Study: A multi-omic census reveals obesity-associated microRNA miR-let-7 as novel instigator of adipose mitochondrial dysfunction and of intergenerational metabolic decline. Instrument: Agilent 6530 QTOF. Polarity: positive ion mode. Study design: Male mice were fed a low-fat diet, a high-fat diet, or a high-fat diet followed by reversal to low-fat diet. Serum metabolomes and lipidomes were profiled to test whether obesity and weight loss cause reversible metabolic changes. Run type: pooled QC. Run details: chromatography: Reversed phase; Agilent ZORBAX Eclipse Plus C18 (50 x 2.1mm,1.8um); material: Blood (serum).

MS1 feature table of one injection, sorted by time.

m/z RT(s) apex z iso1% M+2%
285.000 115 1.3e3 - - -
366.064 115 1.2e3 - - -
185.038 115 1.2e3 - - -
72.081 115 1.0e3 - - -
411.028 115 7.0e2 - - -
275.049 115 1.9e3 - - -
162.111 115 1.2e3 - - -
185.041 115 1.1e3 - - -
174.958 115 8.1e2 - - -
105.011 115 8.1e2 - - -
217.988 115 7.8e2 - - -
277.019 115 7.5e2 - - -
413.120 115 6.9e2 - - -
201.001 115 1.1e3 - - -
224.998 115 7.4e2 - - -
186.074 115 7.0e2 - - -
175.017 116 2.4e3 - - -
128.068 116 8.5e2 - - -
178.123 116 1.1e3 - - -
184.026 116 9.9e2 - - -
140.962 116 7.3e2 - - -
135.004 116 6.8e2 - - -
85.028 116 6.7e2 - - -
158.000 116 2.7e3 - - -
198.076 116 2.5e3 - - -
221.022 116 1.2e3 - - -
144.061 116 7.3e2 - - -
102.014 117 1.8e3 - - -
158.081 117 1.7e3 - - -
290.082 117 2.0e3 - - -
219.031 117 7.5e2 - - -
176.067 118 3.7e3 - - -
203.053 118 2.6e3 1 19 -
363.120 118 1.0e3 - - -
419.315 118 8.7e2 - - -
448.209 118 2.7e3 1 21 -
232.027 118 2.2e3 - - -
301.143 118 1.4e3 - - -
440.234 118 1.2e3 - - -
355.091 118 8.2e2 - - -
